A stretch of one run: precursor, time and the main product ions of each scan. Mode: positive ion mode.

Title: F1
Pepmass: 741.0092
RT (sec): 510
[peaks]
(103.0447 42)
(117.0966 100)
(157.1272 37)
(175.1370 91)
(233.1787 57)
(361.1832 35)
(389.2531 89)
(419.2268 33)
(438.2899 61)
(447.2932 52)
(467.3148 48)
(477.2738 34)
(709.4325 47)
(737.4972 34)

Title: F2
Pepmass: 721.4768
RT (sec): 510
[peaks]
(99.0869 3)
(117.0960 9)
(175.1367 7)
(186.1271 3)
(233.1799 5)
(331.2109 3)
(375.2011 3)
(389.2572 3)
(433.2473 3)
(505.3326 3)
(549.3179 3)
(607.3668 3)
(665.4134 3)
(721.4739 100)

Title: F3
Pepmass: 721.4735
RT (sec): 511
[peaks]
(103.0426 2)
(115.0800 3)
(117.0956 8)
(157.1274 4)
(175.1376 4)
(186.1278 3)
(233.1797 3)
(313.1990 3)
(375.2022 3)
(389.2488 3)
(491.2867 3)
(505.3341 2)
(607.3640 3)
(721.4741 100)

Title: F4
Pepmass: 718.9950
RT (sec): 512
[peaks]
(99.0855 39)
(103.0425 41)
(115.0792 41)
(117.0956 100)
(175.1375 99)
(233.1793 32)
(313.2024 30)
(375.2028 35)
(389.2537 35)
(433.2384 28)
(491.2822 33)
(607.3680 33)
(665.4140 36)
(715.4865 34)

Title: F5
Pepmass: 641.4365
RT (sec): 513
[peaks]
(117.0962 6)
(157.1093 2)
(175.1379 4)
(233.1771 3)
(313.2025 2)
(331.2111 3)
(389.2510 7)
(447.2941 7)
(505.3357 5)
(506.3351 2)
(563.3740 3)
(581.0657 2)
(621.4133 4)
(641.4359 100)

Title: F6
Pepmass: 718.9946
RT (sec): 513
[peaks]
(99.0869 36)
(115.0803 44)
(117.0954 100)
(157.1281 38)
(175.1372 85)
(389.2509 43)
(433.2468 31)
(447.2961 45)
(491.2807 30)
(505.3305 29)
(608.3716 33)
(692.4656 33)
(715.4789 64)
(715.9831 37)

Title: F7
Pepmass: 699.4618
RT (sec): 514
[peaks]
(89.0661 3)
(99.0857 4)
(115.0804 4)
(117.0965 8)
(133.0903 4)
(175.1383 7)
(313.2014 3)
(389.2510 5)
(447.2885 5)
(505.2951 3)
(639.4241 4)
(697.0938 5)
(697.4252 4)
(699.4615 100)

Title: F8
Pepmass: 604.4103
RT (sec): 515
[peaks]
(99.0859 52)
(117.0953 100)
(133.0908 76)
(175.1350 81)
(177.1176 49)
(233.1766 45)
(331.2115 58)
(369.3524 47)
(389.2455 46)
(437.2308 43)
(447.2993 84)
(505.3390 68)
(553.3230 43)
(563.3831 42)

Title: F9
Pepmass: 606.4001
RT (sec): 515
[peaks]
(117.0958 10)
(133.0915 9)
(175.1365 6)
(233.1790 11)
(331.2059 7)
(369.3542 8)
(389.2548 14)
(437.2370 12)
(447.2943 15)
(505.3384 10)
(563.3740 10)
(603.3962 8)
(604.3578 6)
(606.3966 100)

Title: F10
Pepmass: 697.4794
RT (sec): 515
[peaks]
(87.0490 31)
(115.0806 46)
(117.0966 100)
(133.0887 30)
(157.1273 56)
(175.1375 48)
(177.1167 25)
(233.1796 25)
(389.2169 36)
(389.2517 26)
(447.2859 47)
(505.2930 24)
(563.3711 24)
(639.7605 28)

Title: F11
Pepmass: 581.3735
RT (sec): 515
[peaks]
(89.0649 9)
(117.0953 13)
(133.0901 7)
(175.1361 19)
(313.2015 9)
(389.2516 16)
(421.2069 8)
(425.2510 7)
(429.2762 8)
(447.2937 16)
(454.2630 7)
(505.3375 9)
(563.3696 6)
(581.3693 100)

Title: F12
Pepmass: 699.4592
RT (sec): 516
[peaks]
(99.0856 4)
(117.0953 8)
(133.0902 3)
(157.1271 3)
(175.1362 5)
(313.2040 3)
(389.2151 4)
(389.2502 5)
(447.2916 4)
(505.2975 3)
(505.3331 3)
(670.4559 4)
(679.4265 3)
(699.4601 100)

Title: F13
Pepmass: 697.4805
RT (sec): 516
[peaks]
(115.0810 35)
(117.0958 100)
(175.1364 77)
(233.1793 34)
(389.2168 44)
(389.2498 40)
(447.2619 50)
(447.2933 55)
(505.3038 51)
(563.3396 42)
(621.3823 47)
(639.4291 36)
(670.4515 37)
(679.4272 37)

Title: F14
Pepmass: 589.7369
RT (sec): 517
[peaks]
(99.0842 36)
(117.0948 60)
(133.0907 73)
(157.1079 39)
(175.1380 100)
(233.1791 50)
(331.2084 40)
(389.2513 99)
(393.2102 38)
(447.2972 65)
(448.3000 39)
(505.3297 56)
(567.3320 53)
(587.0342 37)

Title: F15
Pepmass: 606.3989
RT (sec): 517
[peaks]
(99.0858 8)
(117.0971 10)
(133.0890 9)
(175.1381 8)
(313.2033 8)
(389.2510 16)
(437.2336 8)
(447.2920 10)
(505.3366 10)
(520.3224 8)
(563.3721 8)
(603.4100 9)
(604.3624 9)
(606.3971 100)

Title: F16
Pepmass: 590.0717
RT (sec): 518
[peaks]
(89.0654 35)
(115.0797 52)
(117.0952 54)
(133.0903 50)
(175.1367 84)
(331.2113 35)
(371.2424 35)
(389.2552 84)
(393.2148 63)
(447.2979 100)
(505.3377 77)
(509.2876 33)
(563.3790 55)
(567.3372 62)

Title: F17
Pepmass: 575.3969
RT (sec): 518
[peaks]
(117.0969 90)
(175.1360 29)
(313.2043 67)
(331.2124 44)
(349.1893 36)
(371.2414 27)
(389.2533 80)
(447.2935 100)
(448.2964 27)
(465.2711 31)
(487.3182 22)
(505.3352 71)
(523.3105 39)
(567.3300 22)

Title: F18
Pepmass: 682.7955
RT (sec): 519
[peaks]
(117.0961 100)
(133.0915 69)
(144.0815 45)
(157.1256 38)
(175.1380 42)
(177.1187 27)
(233.1764 27)
(389.2548 28)
(505.3373 38)
(597.9423 30)
(624.7472 47)
(625.0881 43)
(679.4329 36)
(681.0874 34)

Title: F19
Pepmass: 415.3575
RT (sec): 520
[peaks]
(123.0865 3)
(151.0797 100)
(152.0841 11)
(177.0972 6)
(191.1111 29)
(205.1239 3)

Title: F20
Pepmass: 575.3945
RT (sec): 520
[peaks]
(115.0800 42)
(117.0962 56)
(133.0897 30)
(175.1375 45)
(233.1783 32)
(313.2003 42)
(331.2106 37)
(349.1845 36)
(371.2412 38)
(389.2513 95)
(447.2893 100)
(505.3374 38)
(523.3173 30)
(563.3738 43)

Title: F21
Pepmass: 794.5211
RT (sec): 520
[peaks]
(117.0953 10)
(157.1088 4)
(157.1277 4)
(175.1373 6)
(186.1299 5)
(233.1786 4)
(389.2516 4)
(447.2950 4)
(505.3347 4)
(521.2985 4)
(563.3796 3)
(637.3823 4)
(753.4630 4)
(794.5214 100)

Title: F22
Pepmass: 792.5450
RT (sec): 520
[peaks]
(87.0498 30)
(99.0851 34)
(117.0954 91)
(157.1266 46)
(175.1375 100)
(233.1769 47)
(389.2541 44)
(405.2113 29)
(447.2966 69)
(505.3425 28)
(579.3393 29)
(637.3869 41)
(695.4213 31)
(753.4641 33)

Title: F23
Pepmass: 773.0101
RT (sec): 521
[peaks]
(99.0858 4)
(115.0801 3)
(117.0963 9)
(157.1264 4)
(175.1367 7)
(233.1779 4)
(313.2046 3)
(389.2552 5)
(419.2287 3)
(447.2973 5)
(505.3335 4)
(535.3127 3)
(709.4399 4)
(773.0103 100)

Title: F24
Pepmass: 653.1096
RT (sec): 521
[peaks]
(87.0506 28)
(89.0677 23)
(117.0956 100)
(133.0901 48)
(175.1372 30)
(177.1171 33)
(233.1782 28)
(505.3333 23)
(595.3981 41)
(595.7350 31)
(596.0722 28)
(639.4053 24)
(649.7538 35)
(650.0850 23)

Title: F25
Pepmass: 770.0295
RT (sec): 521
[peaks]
(99.0868 53)
(117.0952 100)
(157.1260 46)
(175.1365 93)
(186.1274 58)
(233.1772 62)
(389.2534 51)
(419.2252 43)
(447.2957 39)
(505.3311 37)
(651.3947 65)
(709.4352 53)
(766.5137 32)
(767.4837 54)

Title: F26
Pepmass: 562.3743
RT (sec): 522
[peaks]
(115.0800 8)
(117.0958 18)
(175.1370 13)
(184.8951 7)
(313.2057 11)
(331.2086 9)
(363.2010 9)
(389.2534 16)
(429.2838 7)
(447.2964 19)
(505.3369 7)
(559.3835 11)
(560.3764 9)
(562.3718 100)

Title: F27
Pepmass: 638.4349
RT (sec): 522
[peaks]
(117.0954 100)
(133.0912 70)
(144.0818 37)
(157.1268 55)
(175.1367 91)
(177.1166 67)
(331.2078 37)
(377.2229 38)
(389.2484 47)
(419.2696 37)
(579.3824 37)
(581.0582 36)
(593.3913 56)
(609.3821 39)

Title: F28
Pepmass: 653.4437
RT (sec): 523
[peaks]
(89.0655 26)
(99.0850 42)
(117.0952 100)
(133.0882 31)
(157.1287 25)
(175.1359 77)
(177.1148 37)
(233.1765 31)
(389.2513 61)
(447.2963 52)
(505.3348 37)
(563.3728 35)
(564.3586 25)
(651.4164 32)

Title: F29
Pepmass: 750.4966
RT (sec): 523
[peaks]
(117.0954 5)
(175.1382 5)
(186.1282 3)
(313.2005 3)
(375.2049 3)
(389.2530 3)
(433.2448 3)
(447.2929 3)
(723.4508 3)
(747.4841 15)
(747.8178 12)
(748.1553 10)
(748.4868 5)
(750.4958 100)

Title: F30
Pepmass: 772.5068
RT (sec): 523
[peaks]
(99.0861 4)
(115.0796 4)
(117.0961 10)
(157.1086 4)
(175.1362 9)
(186.1274 5)
(233.1793 5)
(389.2523 5)
(447.2952 6)
(477.2717 4)
(593.3529 4)
(651.3983 3)
(709.4418 3)
(772.5079 100)

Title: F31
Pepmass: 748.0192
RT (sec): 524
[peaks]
(103.0448 11)
(108.0916 9)
(115.0797 10)
(117.0949 25)
(157.1264 12)
(175.1376 28)
(233.1801 12)
(389.2527 13)
(607.3668 10)
(744.8463 90)
(745.1802 100)
(745.5134 64)
(745.8496 35)
(746.1863 23)

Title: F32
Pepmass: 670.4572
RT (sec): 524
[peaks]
(117.0960 6)
(157.1085 3)
(175.1376 6)
(186.1303 3)
(233.1782 3)
(313.1998 3)
(331.2101 3)
(389.2516 6)
(447.2931 10)
(448.2978 3)
(505.3364 6)
(563.3786 6)
(621.4178 4)
(670.4583 100)

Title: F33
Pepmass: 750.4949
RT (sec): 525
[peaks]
(115.0803 4)
(117.0959 7)
(157.1255 4)
(175.1371 7)
(389.2508 4)
(447.2902 4)
(549.3269 4)
(621.4193 3)
(747.4881 12)
(747.8188 10)
(748.1540 10)
(748.4890 5)
(748.8233 3)
(750.4963 100)

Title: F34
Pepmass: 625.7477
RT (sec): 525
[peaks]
(89.0648 7)
(115.0802 5)
(117.0969 13)
(175.1378 9)
(233.1792 6)
(389.2555 10)
(447.2949 9)
(505.3325 9)
(571.0599 5)
(621.4241 5)
(622.0341 7)
(622.7232 6)
(623.0448 10)
(625.7443 100)

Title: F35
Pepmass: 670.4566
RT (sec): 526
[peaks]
(117.0965 6)
(157.1077 3)
(157.1268 2)
(175.1359 4)
(186.1287 2)
(233.1775 3)
(313.2004 3)
(331.2095 2)
(389.2537 7)
(447.2968 7)
(505.3353 7)
(563.3772 5)
(621.4186 4)
(670.4574 100)

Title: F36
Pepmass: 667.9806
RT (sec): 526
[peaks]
(99.0856 29)
(117.0965 100)
(157.1268 33)
(175.1369 50)
(186.1299 30)
(233.1780 35)
(389.2550 64)
(447.2941 86)
(505.3355 68)
(563.3760 41)
(621.4193 31)
(664.4282 74)
(664.7589 64)
(665.0991 31)

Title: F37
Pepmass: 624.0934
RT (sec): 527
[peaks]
(87.0498 13)
(99.0856 11)
(115.0806 11)
(117.0965 40)
(133.0900 13)
(175.1377 21)
(389.2516 18)
(447.2928 25)
(505.3393 21)
(540.0112 9)
(563.3783 15)
(611.3623 13)
(621.4207 11)
(622.0294 100)

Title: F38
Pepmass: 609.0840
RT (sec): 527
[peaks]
(87.0493 30)
(89.0654 69)
(99.0845 34)
(117.0974 69)
(133.0902 60)
(157.1243 44)
(175.1369 100)
(233.1786 37)
(371.2472 29)
(393.2133 32)
(447.2962 62)
(505.3377 53)
(563.3698 38)
(567.3365 32)

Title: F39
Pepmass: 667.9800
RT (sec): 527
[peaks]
(115.0811 33)
(117.0968 100)
(175.1371 73)
(233.1780 43)
(331.2110 42)
(389.2562 60)
(447.2927 73)
(448.2979 29)
(505.3372 63)
(563.3746 64)
(621.4156 46)
(664.4274 90)
(664.7596 89)
(665.0955 44)

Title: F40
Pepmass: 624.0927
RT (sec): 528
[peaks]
(117.0968 23)
(133.0914 11)
(157.1257 11)
(175.1361 16)
(313.1997 11)
(331.2121 14)
(389.2532 24)
(447.2920 22)
(491.3044 11)
(505.3341 20)
(563.3755 13)
(611.3602 16)
(621.4210 16)
(622.0310 100)

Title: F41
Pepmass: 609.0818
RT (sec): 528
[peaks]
(99.0862 30)
(115.0812 29)
(117.0959 100)
(133.0896 49)
(175.1366 49)
(313.2046 28)
(331.2104 31)
(389.2508 52)
(393.2133 28)
(447.2965 83)
(451.2583 27)
(505.3371 51)
(563.3774 45)
(567.3344 39)

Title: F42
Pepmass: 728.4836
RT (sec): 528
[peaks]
(99.0856 3)
(117.0965 6)
(175.1366 6)
(186.1291 4)
(233.1776 4)
(389.2244 3)
(389.2543 3)
(447.2564 4)
(447.2936 4)
(505.3322 4)
(621.3940 3)
(699.4814 3)
(703.4554 3)
(728.4825 100)

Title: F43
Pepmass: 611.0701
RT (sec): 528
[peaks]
(117.0958 11)
(133.0900 7)
(157.1260 6)
(175.1355 7)
(313.2031 7)
(331.2125 7)
(389.2511 11)
(393.2140 6)
(440.2683 5)
(447.2897 10)
(505.3372 7)
(556.3535 5)
(563.3726 6)
(611.0688 100)

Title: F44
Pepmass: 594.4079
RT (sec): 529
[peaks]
(87.0489 31)
(89.0656 29)
(108.0928 22)
(117.0964 100)
(133.0907 29)
(175.1362 45)
(177.1167 22)
(313.2026 34)
(389.2490 48)
(447.2950 51)
(505.3337 51)
(523.3055 25)
(581.3530 24)
(591.3868 32)

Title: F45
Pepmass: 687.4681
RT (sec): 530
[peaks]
(87.0491 55)
(89.0656 33)
(99.0850 45)
(115.0810 47)
(117.0958 95)
(133.0904 77)
(175.1367 100)
(233.1764 38)
(389.2386 37)
(405.2446 39)
(629.4270 44)
(629.7525 46)
(669.4041 34)
(684.4353 46)

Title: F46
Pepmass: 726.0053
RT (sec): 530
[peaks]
(87.0494 35)
(99.0864 30)
(108.0912 30)
(115.0809 33)
(117.0599 31)
(117.0966 100)
(157.1251 25)
(175.1377 68)
(233.1782 25)
(389.2517 50)
(447.2637 32)
(563.3409 23)
(679.4338 28)
(722.4922 58)

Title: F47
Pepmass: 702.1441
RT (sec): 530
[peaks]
(87.0496 20)
(99.0859 17)
(117.0952 39)
(133.0899 25)
(144.0815 21)
(157.1228 17)
(175.1385 19)
(177.1182 18)
(233.1790 25)
(644.0944 30)
(644.7693 17)
(699.4778 100)
(699.9736 73)
(700.4824 41)

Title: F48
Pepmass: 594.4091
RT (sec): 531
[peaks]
(99.0865 37)
(117.0946 93)
(175.1377 89)
(233.1758 46)
(313.1997 70)
(331.2114 57)
(349.1841 44)
(389.2500 100)
(407.2287 45)
(447.2926 93)
(505.3317 61)
(563.3716 46)
(581.3500 54)
(592.3848 40)

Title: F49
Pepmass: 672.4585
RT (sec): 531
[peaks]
(89.0647 5)
(99.0852 6)
(117.0945 9)
(133.0897 9)
(157.1253 4)
(175.1371 6)
(177.1141 4)
(505.3332 4)
(615.0809 6)
(667.4323 4)
(669.4457 22)
(669.9508 23)
(670.0950 4)
(670.4572 100)

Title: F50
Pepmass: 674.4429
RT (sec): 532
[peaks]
(87.0495 8)
(99.0853 5)
(117.0956 9)
(133.0904 12)
(144.0814 7)
(175.1367 12)
(177.1163 10)
(614.7399 5)
(623.3975 5)
(670.9594 40)
(671.4554 31)
(671.9608 12)
(672.4687 5)
(674.4434 100)

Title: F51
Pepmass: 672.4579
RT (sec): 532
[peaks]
(87.0489 6)
(89.0650 5)
(115.0803 5)
(117.0949 11)
(133.0910 10)
(175.1367 8)
(177.1178 5)
(233.1798 6)
(447.2881 4)
(505.3332 6)
(669.4486 23)
(669.9569 19)
(670.4567 100)
(670.6949 5)

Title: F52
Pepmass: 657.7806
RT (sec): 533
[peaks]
(87.0495 33)
(89.0649 36)
(99.0856 51)
(115.0796 45)
(117.0964 100)
(133.0910 46)
(157.1274 33)
(175.1380 75)
(177.1160 71)
(233.1781 43)
(447.2947 41)
(654.7546 41)
(655.0942 32)
(655.4312 33)

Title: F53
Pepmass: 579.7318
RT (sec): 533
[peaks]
(117.0956 100)
(157.1087 34)
(175.1371 60)
(233.1791 40)
(299.1411 63)
(305.1618 35)
(313.1995 33)
(331.2093 48)
(389.2505 82)
(447.2942 86)
(479.2885 37)
(483.3042 33)
(505.3353 58)
(563.3688 34)

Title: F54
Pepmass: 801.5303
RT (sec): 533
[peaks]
(99.0861 3)
(117.0961 7)
(157.1086 3)
(175.1370 6)
(186.1295 4)
(233.1786 5)
(313.2037 3)
(389.2536 4)
(447.2946 6)
(505.3359 4)
(535.3099 3)
(709.4420 3)
(767.4794 4)
(801.5291 100)

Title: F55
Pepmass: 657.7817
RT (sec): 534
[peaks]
(87.0495 38)
(89.0656 44)
(99.0847 40)
(115.0793 51)
(117.0957 100)
(133.0898 95)
(175.1384 56)
(177.1167 68)
(389.2519 44)
(447.2926 53)
(505.3383 50)
(563.3762 39)
(637.4119 46)
(655.4341 45)

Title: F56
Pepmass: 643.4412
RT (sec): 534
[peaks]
(87.0499 29)
(89.0660 42)
(108.0927 45)
(117.0952 100)
(133.0910 60)
(157.1284 36)
(175.1374 39)
(177.1168 61)
(389.2479 33)
(447.2895 66)
(595.3748 30)
(640.0868 38)
(640.4200 71)
(640.7595 35)

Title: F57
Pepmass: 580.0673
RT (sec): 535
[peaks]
(99.0852 21)
(117.0964 34)
(133.0915 19)
(157.1053 19)
(175.1383 19)
(233.1807 25)
(299.1423 100)
(313.2043 22)
(389.2518 56)
(447.2992 55)
(479.2900 21)
(505.3345 33)
(537.3234 21)
(563.3751 25)

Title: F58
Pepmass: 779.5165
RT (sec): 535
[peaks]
(99.0861 4)
(115.0820 3)
(117.0957 9)
(157.1086 4)
(175.1369 8)
(233.1784 4)
(331.2137 4)
(389.2544 5)
(447.2975 5)
(491.2866 4)
(505.3372 4)
(607.3671 3)
(693.9889 3)
(779.5168 100)

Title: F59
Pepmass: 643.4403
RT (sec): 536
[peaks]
(87.0497 37)
(89.0658 35)
(99.0861 46)
(117.0958 100)
(133.0902 60)
(157.1278 50)
(175.1378 74)
(177.1152 37)
(233.1792 37)
(389.2515 58)
(447.2908 49)
(505.3271 43)
(535.3428 32)
(640.4109 39)

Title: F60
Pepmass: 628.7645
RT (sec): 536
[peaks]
(89.0660 47)
(99.0865 47)
(115.0798 46)
(117.0964 100)
(133.0893 44)
(175.1377 74)
(331.1089 81)
(389.2502 39)
(447.2912 45)
(505.3390 47)
(563.3735 35)
(623.4022 40)
(625.4072 77)
(625.7379 61)

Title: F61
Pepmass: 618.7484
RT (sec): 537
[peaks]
(117.0955 31)
(133.0913 19)
(175.1376 17)
(177.1169 13)
(233.1804 15)
(389.2534 24)
(447.2953 29)
(505.3331 16)
(563.3732 13)
(615.4039 57)
(615.7422 100)
(616.0746 56)
(616.4011 19)
(616.7455 13)

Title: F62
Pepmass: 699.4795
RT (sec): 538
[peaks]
(99.0858 3)
(117.0958 7)
(157.1101 3)
(175.1369 4)
(233.1785 4)
(313.2031 3)
(331.2101 3)
(389.2542 7)
(447.2946 8)
(505.3367 7)
(563.3760 6)
(621.4176 6)
(679.4597 4)
(699.4788 100)

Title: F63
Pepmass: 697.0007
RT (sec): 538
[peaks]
(99.0843 24)
(117.0958 100)
(157.1262 24)
(175.1373 62)
(186.1281 28)
(233.1781 44)
(313.2011 22)
(389.2531 57)
(447.2953 68)
(505.3364 57)
(563.3768 46)
(621.4159 45)
(679.4583 35)
(693.7875 22)

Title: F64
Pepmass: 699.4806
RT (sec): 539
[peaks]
(117.0960 8)
(157.1103 3)
(175.1368 7)
(186.1278 4)
(233.1770 3)
(313.2013 3)
(331.2114 3)
(389.2531 6)
(447.2942 8)
(505.3369 6)
(563.3793 6)
(621.4175 4)
(679.4598 3)
(699.4797 100)

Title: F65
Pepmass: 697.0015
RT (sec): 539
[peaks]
(117.0956 86)
(157.1260 29)
(175.1377 58)
(233.1787 40)
(389.2548 59)
(447.2940 64)
(505.3366 62)
(563.3831 43)
(621.4209 41)
(679.4603 33)
(693.4548 85)
(693.7903 100)
(694.1285 78)
(694.4600 39)

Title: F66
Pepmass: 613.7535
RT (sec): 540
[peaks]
(115.0804 35)
(117.0956 64)
(133.0904 48)
(175.1373 61)
(233.1792 32)
(349.1848 25)
(389.2554 38)
(447.2945 48)
(505.3361 44)
(563.3745 35)
(610.7306 33)
(611.0679 36)
(611.3925 100)
(611.8860 47)

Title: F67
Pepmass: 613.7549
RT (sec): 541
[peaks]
(87.0504 44)
(89.0655 37)
(99.0848 45)
(117.0962 100)
(133.0896 72)
(175.1372 79)
(233.1784 39)
(331.2121 43)
(389.2529 72)
(447.2949 72)
(505.3350 79)
(563.3773 43)
(611.3912 73)
(611.8948 72)

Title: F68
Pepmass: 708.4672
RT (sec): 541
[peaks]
(89.0646 8)
(99.0855 6)
(115.0806 5)
(117.0965 9)
(133.0907 13)
(144.0815 6)
(157.1268 5)
(166.0950 7)
(175.1384 7)
(177.1156 8)
(623.3988 5)
(648.7686 5)
(706.4706 25)
(708.4662 100)

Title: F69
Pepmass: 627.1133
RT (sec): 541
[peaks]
(117.0960 14)
(223.0672 51)
(225.0460 22)
(285.0135 33)
(299.0639 50)
(355.0729 100)
(356.0715 25)
(357.0703 16)
(359.0307 25)
(371.1036 22)
(447.2963 13)
(505.3354 12)
(624.7383 14)
(625.0721 11)

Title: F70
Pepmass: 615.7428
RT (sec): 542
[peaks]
(117.0954 11)
(133.0895 6)
(175.1384 8)
(177.1154 6)
(331.2129 7)
(349.1881 6)
(389.2483 11)
(447.2924 17)
(448.2960 5)
(476.2982 6)
(505.3349 11)
(563.3746 9)
(581.3491 6)
(615.7413 100)

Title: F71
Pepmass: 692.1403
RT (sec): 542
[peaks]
(89.0656 31)
(99.0848 58)
(115.0796 47)
(117.0959 100)
(133.0898 71)
(157.1268 52)
(175.1375 74)
(177.1157 50)
(233.1784 33)
(389.2503 44)
(447.2928 39)
(505.3331 38)
(563.3783 39)
(653.4083 29)

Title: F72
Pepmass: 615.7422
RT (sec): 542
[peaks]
(117.0961 11)
(144.0815 4)
(157.1276 5)
(175.1384 8)
(233.1774 5)
(313.2026 5)
(331.2116 6)
(349.1843 7)
(389.2504 15)
(418.2558 7)
(447.2914 14)
(505.3324 10)
(563.3773 6)
(615.7409 100)

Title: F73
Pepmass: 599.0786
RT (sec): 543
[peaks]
(115.0802 34)
(117.0971 100)
(133.0904 53)
(175.1370 66)
(331.2109 32)
(371.2384 43)
(389.2531 90)
(425.2609 37)
(447.2932 94)
(454.2858 31)
(505.3389 66)
(563.3762 38)
(595.3740 45)
(596.3823 35)

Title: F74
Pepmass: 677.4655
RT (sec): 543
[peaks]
(87.0498 35)
(89.0653 54)
(99.0851 57)
(117.0961 100)
(133.0904 83)
(175.1372 78)
(177.1166 48)
(563.3746 31)
(595.3682 34)
(619.7501 33)
(623.4022 31)
(651.4237 36)
(653.4140 33)
(674.4372 45)

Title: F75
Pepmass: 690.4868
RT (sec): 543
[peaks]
(89.0655 53)
(99.0847 47)
(115.0805 46)
(117.0955 80)
(133.0895 73)
(144.0814 31)
(175.1381 100)
(177.1172 63)
(389.2486 44)
(447.2929 45)
(505.3355 47)
(688.1075 58)
(688.4459 55)
(688.7819 32)

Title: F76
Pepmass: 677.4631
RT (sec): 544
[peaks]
(87.0505 34)
(89.0657 61)
(99.0861 57)
(115.0794 37)
(117.0960 71)
(133.0902 100)
(157.1275 32)
(175.1374 67)
(177.1166 34)
(233.1785 44)
(349.1850 30)
(389.2503 37)
(393.2130 30)
(674.4468 47)

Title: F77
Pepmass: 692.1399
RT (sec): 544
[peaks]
(99.0861 39)
(115.0785 60)
(117.0956 100)
(133.0900 72)
(157.1283 41)
(175.1372 96)
(177.1171 40)
(233.1792 47)
(389.2507 63)
(447.2926 63)
(505.3353 42)
(563.3790 65)
(621.4202 36)
(637.4156 37)

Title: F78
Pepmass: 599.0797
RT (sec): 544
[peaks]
(117.0957 100)
(133.0906 40)
(175.1375 71)
(233.1781 50)
(313.2019 41)
(331.2129 33)
(363.2039 42)
(389.2530 83)
(447.2938 98)
(505.3345 70)
(537.3292 32)
(563.3783 52)
(595.3677 49)
(596.3870 36)

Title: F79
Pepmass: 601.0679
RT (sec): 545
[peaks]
(99.0864 7)
(117.0960 12)
(133.0910 6)
(175.1372 8)
(313.2020 6)
(331.2164 6)
(363.2018 6)
(389.2536 19)
(421.2396 5)
(447.2953 13)
(505.3362 11)
(563.3759 8)
(595.3726 6)
(601.0656 100)

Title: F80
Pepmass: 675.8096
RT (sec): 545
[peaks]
(87.0501 34)
(89.0653 58)
(99.0859 62)
(115.0800 46)
(117.0961 100)
(133.0902 93)
(175.1373 89)
(177.1148 43)
(233.1785 54)
(389.2525 37)
(447.2891 43)
(477.3049 36)
(505.3318 43)
(674.1001 40)

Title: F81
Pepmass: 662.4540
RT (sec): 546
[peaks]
(87.0489 44)
(89.0657 51)
(115.0805 44)
(117.0967 100)
(133.0904 76)
(157.1254 45)
(175.1362 70)
(177.1159 41)
(349.1825 38)
(505.3366 37)
(659.4375 71)
(659.7745 42)
(659.9531 42)
(660.1931 47)

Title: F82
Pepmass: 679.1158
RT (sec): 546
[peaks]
(99.0852 5)
(115.0791 5)
(117.0957 11)
(133.0898 9)
(157.1263 4)
(175.1376 5)
(177.1166 6)
(389.2506 8)
(447.2913 7)
(505.3326 8)
(563.3756 5)
(621.4191 5)
(677.4094 7)
(679.1152 100)

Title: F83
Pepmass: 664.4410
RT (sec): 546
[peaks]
(89.0659 5)
(99.0862 5)
(117.0956 11)
(133.0909 11)
(144.0817 5)
(175.1365 7)
(177.1159 6)
(389.2521 8)
(447.2896 5)
(505.3331 5)
(563.3688 5)
(661.4214 6)
(661.7474 5)
(664.4395 100)

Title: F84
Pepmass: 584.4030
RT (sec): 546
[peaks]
(117.0970 48)
(175.1371 50)
(186.1264 33)
(233.1773 32)
(299.1416 100)
(313.2028 39)
(389.2510 82)
(435.2605 33)
(447.2934 85)
(448.2968 38)
(461.2900 33)
(505.3370 62)
(563.3788 50)
(582.3738 31)

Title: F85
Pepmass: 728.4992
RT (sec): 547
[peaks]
(117.0961 9)
(157.1088 3)
(157.1253 3)
(175.1375 7)
(186.1275 3)
(233.1764 3)
(331.2140 3)
(389.2513 7)
(447.2932 8)
(505.3355 7)
(563.3764 6)
(621.4171 5)
(679.4607 4)
(728.4996 100)

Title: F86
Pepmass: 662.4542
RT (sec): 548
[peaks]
(99.0867 42)
(117.0960 100)
(133.0902 67)
(157.1260 41)
(175.1371 86)
(233.1787 36)
(389.2539 53)
(447.2948 50)
(505.3319 60)
(563.3822 42)
(659.4400 65)
(659.6960 47)
(659.9388 35)
(660.4449 36)

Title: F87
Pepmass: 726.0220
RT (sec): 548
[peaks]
(99.0856 24)
(115.0802 24)
(117.0958 100)
(157.1263 26)
(175.1367 71)
(186.1280 30)
(233.1773 47)
(331.2120 24)
(389.2506 55)
(447.2940 71)
(505.3368 51)
(563.3782 47)
(621.4184 38)
(679.4587 30)

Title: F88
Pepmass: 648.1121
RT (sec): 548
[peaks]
(99.0852 50)
(115.0799 37)
(117.0952 100)
(133.0890 69)
(157.1272 41)
(175.1376 93)
(177.1175 50)
(389.2534 51)
(447.2924 47)
(477.2988 34)
(505.3332 50)
(563.3767 35)
(645.0898 45)
(645.4283 35)

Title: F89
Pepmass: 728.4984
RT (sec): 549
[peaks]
(117.0956 8)
(157.1079 2)
(157.1266 2)
(175.1368 5)
(186.1281 3)
(233.1769 2)
(331.2112 3)
(389.2514 7)
(447.2935 8)
(505.3347 8)
(563.3763 6)
(621.4171 5)
(679.4598 4)
(728.4987 100)

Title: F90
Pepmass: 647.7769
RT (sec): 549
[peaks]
(99.0864 36)
(115.0804 38)
(117.0955 100)
(133.0897 48)
(157.1258 51)
(175.1354 94)
(313.2013 41)
(389.2506 57)
(447.2945 71)
(505.3361 55)
(563.3770 44)
(621.4183 43)
(644.7578 44)
(645.0845 39)

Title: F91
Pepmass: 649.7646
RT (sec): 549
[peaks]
(87.0491 4)
(99.0858 5)
(117.0957 9)
(133.0892 5)
(157.1247 4)
(175.1356 7)
(177.1150 4)
(313.1994 4)
(389.2509 8)
(393.2106 4)
(447.2928 9)
(505.3346 7)
(563.3745 6)
(649.7639 100)

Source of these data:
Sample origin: Mus musculus
Mass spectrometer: impact
Extract: 50% methanol
Health: Chagas disease (infected)
Material: feces
Latitude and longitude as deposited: 32.84 N, 117.26 W
Infection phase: post
Treatment: Trypanosoma cruzi infection (CL+Luc)
Method: LC-MS C18 positive ESI, maXis Impact
Time: day 24 post-infection
